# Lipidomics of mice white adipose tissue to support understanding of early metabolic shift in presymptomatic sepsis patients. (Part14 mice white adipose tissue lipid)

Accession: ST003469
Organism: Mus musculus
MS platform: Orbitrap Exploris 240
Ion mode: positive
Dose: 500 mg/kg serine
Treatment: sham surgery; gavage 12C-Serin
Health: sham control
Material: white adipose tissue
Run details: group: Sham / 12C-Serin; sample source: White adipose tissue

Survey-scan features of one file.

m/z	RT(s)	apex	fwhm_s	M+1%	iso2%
384.347	67	7.2e5	3	-	-
352.306	67	5.3e5	9	-	-
526.395	68	7.1e6	4	30	7
548.379	68	6.3e5	3	-	-
410.348	69	2.1e6	5	30	-
291.253	69	8.9e5	4	19	-
224.128	69	8.7e5	18	-	-
476.322	69	5.9e5	3	-	-
403.233	69	5.5e5	3	-	-
553.335	69	5.1e5	3	-	-
482.369	69	3.8e6	3	26	-
530.288	69	7.3e5	3	-	-
349.295	70	1.4e6	5	21	-
366.321	70	7.5e5	5	25	-
644.495	70	7.2e5	5	48	-
325.321	70	7.0e5	3	20	-
438.343	71	1.9e6	4	24	-
600.468	71	9.1e5	7	28	-
305.269	72	5.8e5	5	17	-
556.442	73	9.3e5	6	31	7
539.128	73	6.1e5	5	49	41
394.316	73	5.2e5	3	25	-
449.079	73	5.0e5	3	39	22
502.374	74	6.4e5	5	28	-
521.118	74	1.7e6	5	48	32
512.416	74	9.6e5	7	25	-
561.111	74	5.2e5	11	48	34
458.348	75	1.1e6	4	29	-
556.155	75	7.9e5	4	47	30
468.389	76	8.9e5	6	28	65
776.573	76	5.0e5	4	40	11
414.321	77	1.5e6	5	26	-
732.547	77	8.0e5	4	39	9
397.295	77	6.8e5	4	26	-
284.331	78	2.6e6	4	21	-
424.363	78	7.2e5	6	26	-
371.363	78	2.6e6	3	24	-
330.337	78	1.8e6	3	23	-
688.521	78	1.3e6	4	40	9
370.295	79	2.3e6	4	25	-
426.358	79	9.6e5	3	34	-
398.326	79	9.0e5	4	24	-
227.128	79	8.3e5	4	12	-
644.494	80	2.0e6	4	36	8
293.248	80	1.3e6	4	21	-
357.348	80	8.0e5	3	34	-
584.187	80	1.3e6	6	43	35
447.099	81	2.0e6	3	35	20
482.136	81	1.9e6	3	41	26
539.128	81	5.8e5	5	-	-
600.468	82	2.9e6	4	30	7
496.340	82	1.1e6	4	30	-
357.049	82	6.4e5	5	32	-
431.068	83	6.9e6	3	33	22
556.442	83	3.9e6	4	31	-
494.136	83	1.9e6	2	-	-
466.105	84	3.3e6	3	31	17
415.037	84	1.8e6	4	-	-
251.047	84	1.2e6	3	-	-
270.316	84	2.2e6	6	-	-
512.415	85	5.1e6	4	27	-
494.173	85	3.4e6	6	-	-
623.064	85	9.6e5	6	-	-
226.042	86	8.2e6	4	-	-
207.032	86	8.0e6	5	-	-
283.030	86	5.4e6	4	-	-
375.095	86	5.3e6	5	-	-
322.078	86	5.1e6	5	-	-
229.001	86	4.2e6	4	-	-
209.011	86	3.4e6	4	-	-
495.174	86	2.1e6	5	-	-
516.042	86	1.6e6	6	-	-
250.038	86	5.3e6	4	-	-
341.108	86	5.2e6	4	38	-
227.040	86	5.2e6	4	-	-
484.152	86	4.7e6	5	-	-
241.074	86	3.2e6	3	-	-
267.000	86	3.1e6	3	-	-
462.147	86	3.1e6	5	-	-
285.009	86	2.5e6	5	-	-
359.028	86	2.5e6	4	-	-
227.450	86	2.2e6	5	-	-
267.036	86	2.2e6	5	-	-
489.127	86	2.1e6	5	-	-
208.032	86	1.9e6	4	-	-
249.058	86	1.7e6	5	-	-
203.086	87	7.9e6	5	-	-
531.274	87	5.4e6	3	-	-
256.300	87	5.3e6	4	-	-
468.389	87	4.8e6	3	31	-
523.205	87	4.8e6	7	-	-
512.184	87	2.2e6	6	-	-
209.102	87	1.6e6	5	-	-
487.110	88	6.2e6	7	44	-
604.363	88	5.3e6	5	46	-
524.202	88	3.3e6	5	41	-
228.021	88	1.9e6	5	-	-
424.363	89	5.8e6	3	-	-
511.187	89	5.1e6	7	-	-
407.337	89	1.2e6	3	-	-
526.431	90	7.0e5	3	-	-
482.405	90	6.8e5	6	-	-
380.337	91	3.0e6	3	25	-
847.454	91	5.9e5	3	-	-
363.310	91	4.3e6	4	18	-
436.400	91	9.9e5	3	-	-
432.068	91	7.4e5	5	-	-
846.453	91	5.4e5	4	-	-
433.065	91	5.3e5	5	-	-
408.368	91	5.3e5	4	-	-
505.087	92	5.6e6	4	42	31
568.155	92	3.5e6	4	48	29
561.053	92	1.3e6	3	50	38
545.079	92	1.2e6	3	43	25
582.171	92	8.8e5	3	41	-
352.321	92	5.5e5	4	-	-
412.379	93	2.2e6	4	25	-
319.284	94	3.5e6	4	22	-
558.134	94	1.9e6	5	44	37
336.311	94	1.1e6	3	-	-
392.374	94	7.6e5	3	-	-
364.342	94	5.2e5	3	-	-
373.081	95	4.4e6	4	24	20
654.332	95	3.1e6	4	39	8
595.137	95	1.9e6	8	53	41
710.395	95	1.6e6	4	44	9
637.306	95	8.9e5	4	30	-
682.364	95	5.9e5	4	-	-
353.353	97	5.3e5	4	21	-
224.128	97	9.3e5	30	-	-
613.147	100	1.2e6	4	56	40
441.321	101	5.3e5	4	24	-
532.421	101	5.2e5	4	36	-
568.155	103	3.3e6	4	48	31
523.097	104	7.2e6	6	44	31
505.087	104	7.0e6	4	47	31
540.124	104	6.0e6	4	48	32
429.089	104	1.6e6	10	-	-
561.053	104	1.1e6	4	38	36
545.079	104	5.9e5	7	41	47
582.171	104	5.3e5	5	56	-
462.313	105	5.1e5	3	27	-
355.070	107	4.3e6	7	30	19
446.121	107	3.6e6	8	-	-
448.118	107	5.9e5	8	-	-
430.089	107	5.8e5	10	-	-
613.147	108	1.1e6	6	60	43
464.410	108	9.5e5	4	36	-
373.081	110	1.8e6	5	30	16
556.155	110	1.8e6	6	45	23
716.552	110	5.4e5	4	36	-
382.368	111	8.1e6	4	25	3
521.118	111	4.2e6	5	46	30
358.368	111	2.5e6	4	24	2
399.395	111	1.6e6	5	27	-
300.290	111	1.3e6	4	18	-
561.110	111	5.3e5	5	52	39
584.188	112	1.5e6	5	49	36
630.173	113	2.3e6	5	59	41
658.205	113	1.1e6	5	53	44
672.526	113	8.2e5	4	32	-
686.237	113	7.4e5	5	66	43
540.124	113	5.8e6	4	44	31
505.087	113	5.3e6	5	42	28
561.053	113	9.2e5	4	58	43
568.155	114	5.0e6	4	50	34
582.171	114	1.2e6	4	55	-
628.500	115	1.0e6	4	35	8
369.384	116	7.5e5	5	27	-
524.371	116	9.6e5	5	30	-
387.311	116	5.8e5	4	26	-
427.303	116	5.3e5	4	24	-
545.079	118	1.3e6	3	-	-
568.191	120	6.6e6	8	-	-
503.107	120	7.3e6	5	-	-
561.130	121	7.7e6	6	47	-
268.978	121	5.0e6	5	-	-
226.042	121	4.3e6	5	-	-
250.038	121	3.6e6	5	-	-
227.450	121	3.2e6	6	-	-
282.053	121	2.9e6	6	-	-
229.001	121	2.7e6	5	-	-
227.040	121	2.5e6	5	-	-
429.088	122	3.9e6	5	-	-
267.000	122	3.7e6	5	-	-
581.189	122	3.2e6	6	-	-
536.165	122	3.0e6	5	-	-
505.106	122	2.7e6	5	-	-
248.059	122	6.9e6	5	-	-
504.108	122	3.3e6	6	-	-
207.033	122	2.8e6	5	-	-
598.222	124	7.8e6	8	39	-
586.204	124	5.1e6	8	-	-
568.156	126	1.1e6	3	-	-
422.399	126	9.0e5	3	-	-
614.143	127	7.7e6	6	57	38
597.116	127	4.3e6	5	-	-
523.097	127	4.0e6	4	46	32
540.123	127	3.4e6	7	-	-
598.117	127	2.7e6	5	-	-
480.157	127	1.7e6	12	40	29
542.122	127	1.3e6	6	-	-
581.105	127	5.9e5	6	-	-
452.395	128	1.5e6	5	-	-
239.103	128	6.6e5	37	-	-
224.128	129	1.0e6	6	-	-
690.141	130	2.0e6	3	54	51
714.605	130	1.2e6	3	45	-
742.636	130	1.1e6	2	-	-
892.439	130	9.1e5	3	70	40
580.106	130	1.2e6	5	-	-
897.394	130	8.7e5	3	-	-
633.153	130	5.6e5	7	-	-
707.503	131	4.2e6	5	43	10
690.533	131	3.6e6	6	-	-
685.577	131	3.3e6	5	-	-
706.506	131	9.0e5	5	-	-
704.585	131	7.7e5	5	50	-
425.222	131	7.0e5	5	-	-
371.240	131	6.6e5	5	-	-
413.324	131	5.9e5	3	-	-
515.396	132	6.2e6	3	69	-
415.237	132	5.2e6	5	21	5
713.512	132	3.0e6	4	45	11
714.473	132	2.5e6	4	42	13
313.274	132	2.5e6	4	27	-
683.543	132	1.8e6	3	-	-
735.485	132	1.6e6	3	-	-
685.520	132	1.5e6	5	27	-
373.081	132	1.5e6	8	32	-
762.504	132	1.3e6	3	-	-
1037.771	132	1.2e6	3	73	-
681.037	132	1.0e6	3	-	-
669.156	132	8.9e5	5	-	-
712.515	132	7.2e5	3	-	-
729.535	132	6.9e5	3	49	-
408.368	132	6.4e5	5	-	-
670.156	132	6.4e5	5	64	-
737.485	132	6.3e5	3	40	-
369.240	132	5.8e5	4	-	-
447.099	132	7.4e6	5	42	25
429.089	132	3.1e6	5	37	20
331.284	132	1.7e6	4	22	-
241.074	132	1.1e6	4	-	-
797.476	132	7.0e5	5	53	-
798.425	132	6.7e5	5	46	-
399.259	132	5.8e5	7	-	-
630.172	133	1.0e6	6	57	-
483.225	133	7.5e5	7	-	-
597.116	134	5.1e6	4	47	38
533.280	134	8.6e5	6	-	-
408.308	135	3.2e6	4	23	-
579.105	135	1.8e6	12	-	-
431.159	135	1.4e6	5	-	-
424.283	135	8.9e5	3	-	-
250.178	135	8.7e5	5	-	-
490.232	135	8.3e5	4	51	-
227.212	135	6.5e5	3	-	-
448.185	135	8.2e6	4	35	18
476.217	135	5.1e6	5	42	19
228.196	135	4.6e6	4	14	-
505.087	135	4.3e6	6	47	26
459.416	135	3.6e6	4	26	-
431.384	135	3.2e6	3	27	-
375.096	135	2.8e6	4	23	-
445.400	135	1.5e6	3	32	-
585.207	135	8.4e5	6	-	-
432.159	135	7.1e5	4	-	-
211.169	135	7.1e5	4	-	-
226.180	135	7.0e5	4	-	-
347.316	135	6.4e5	3	-	-
267.001	135	5.5e5	5	-	-
209.154	135	5.3e5	4	-	-
778.674	135	5.1e5	3	-	-
557.414	136	5.0e5	3	-	-
718.172	137	2.7e6	4	60	45
732.188	137	8.8e5	4	60	57
595.137	137	5.6e5	8	57	-
658.205	137	5.5e5	6	-	-
568.155	138	5.9e6	4	50	30
561.053	138	1.6e6	5	42	44
582.172	138	1.2e6	5	47	-
545.079	138	1.1e6	5	52	-
489.056	138	6.9e5	12	36	25
746.204	138	5.9e5	4	-	-
521.116	139	1.0e6	4	54	-
445.120	140	4.7e6	5	39	24
494.173	140	1.5e6	4	41	26
477.146	140	7.7e5	4	45	28
874.483	141	8.1e5	3	71	44
424.415	142	1.3e6	4	29	-
463.131	143	5.1e6	7	43	26
480.157	143	4.5e6	5	41	25
547.083	143	1.6e6	5	44	25
760.255	143	9.9e5	6	-	-
415.037	143	9.2e5	9	40	21
732.224	143	8.9e5	3	66	44
761.257	143	8.0e5	6	64	34
704.192	143	7.0e6	4	62	44
687.166	143	1.1e6	4	62	57
669.156	143	1.0e6	6	67	52
630.171	143	7.7e5	7	55	36
373.081	143	5.4e5	6	-	-
466.426	144	1.2e6	5	34	-
597.116	144	4.6e6	5	58	38
943.716	144	1.1e6	3	62	-
449.152	144	1.0e6	3	-	-
431.068	144	8.0e5	11	36	31
750.374	144	6.7e5	3	-	-
764.426	144	6.7e5	3	50	-
387.182	144	6.3e5	5	-	-
751.376	144	5.3e5	4	-	-
579.106	145	2.6e6	6	59	40
371.240	145	9.1e5	4	22	-
683.387	145	8.5e5	3	36	-
214.918	145	8.5e5	3	-	-
984.609	145	8.4e5	3	63	-
210.110	145	7.2e5	3	-	-
337.167	145	5.1e5	4	-	-
655.104	146	1.3e6	3	63	44
394.217	146	1.2e6	5	29	-
750.107	146	7.8e5	4	63	54
695.096	146	6.2e5	3	-	-
299.062	146	3.6e6	5	-	-
718.172	146	3.2e6	4	69	49
424.282	146	2.5e6	3	26	-
408.308	146	2.4e6	3	22	-
250.178	146	1.8e6	4	13	-
746.203	146	1.6e6	3	61	43
359.028	146	1.2e6	4	25	15
489.146	146	1.2e6	4	52	26
711.070	146	1.1e6	4	60	58
732.188	146	1.0e6	3	62	51
221.175	146	9.4e5	3	-	-
266.173	146	7.8e5	3	-	-
362.303	146	6.3e5	3	33	-
451.094	146	6.3e5	3	19	-
301.058	146	5.5e5	4	-	-
297.082	147	3.3e6	6	-	-
596.223	147	3.2e6	5	52	35
357.049	147	2.7e6	4	25	17
241.074	147	9.9e5	3	-	-
281.051	147	8.0e5	6	28	19
300.061	147	8.0e5	5	-	-
610.239	147	7.3e5	4	-	-
388.394	147	7.2e5	49	-	-
298.082	147	7.1e5	6	-	-
211.169	147	6.6e5	4	-	-
793.627	147	6.0e5	3	-	-
228.196	148	3.4e6	4	18	-
431.384	148	2.8e6	5	22	5
459.416	148	2.7e6	5	29	-
559.131	148	2.1e6	5	41	34
575.105	148	1.7e6	5	48	38
244.191	148	1.5e6	4	14	-
484.436	148	1.4e6	4	28	-
445.400	148	1.3e6	4	30	-
226.180	148	6.6e5	5	18	-
611.240	148	5.0e5	3	49	-
704.192	152	3.4e6	6	62	47
614.143	154	5.8e6	5	54	39
597.116	154	4.2e6	5	54	40
642.174	154	8.1e5	6	58	38
485.055	156	1.6e6	5	40	34
447.099	157	8.1e6	5	39	25
429.089	157	5.6e6	5	38	23
469.081	157	5.2e6	5	40	24
464.126	157	4.2e6	5	44	26
547.402	157	2.6e6	5	37	9
474.313	157	1.4e6	5	30	-
431.068	157	9.8e5	7	36	24
519.371	158	5.2e5	5	35	-
461.115	160	7.7e5	4	44	19
340.394	160	7.5e5	5	27	-
519.139	160	4.1e6	5	46	29
410.399	161	4.5e6	4	30	4
704.192	161	2.0e6	6	-	-
706.191	162	1.1e6	6	39	18
690.140	162	2.4e6	4	65	52
328.321	163	7.4e5	4	19	-
454.426	165	6.6e5	4	24	-
614.179	166	9.0e5	5	52	39
530.376	166	6.6e5	4	38	-
582.207	169	2.6e6	5	52	32
575.105	169	9.8e5	5	46	39
357.049	169	5.6e5	5	30	20
519.139	170	3.9e6	6	47	31
559.131	170	1.1e6	5	49	34
614.142	172	2.0e6	3	54	40
704.191	172	1.3e6	5	63	53
597.116	172	5.4e5	5	51	38
764.159	173	9.0e5	3	-	-
684.258	175	6.8e6	8	70	-
673.242	175	4.4e6	8	-	-
578.126	175	3.0e6	6	-	-
268.978	176	6.8e6	5	-	-
642.210	176	6.0e6	7	-	-
227.022	176	5.6e6	6	-	-
281.052	176	5.2e6	6	-	-
577.126	176	4.4e6	6	-	-
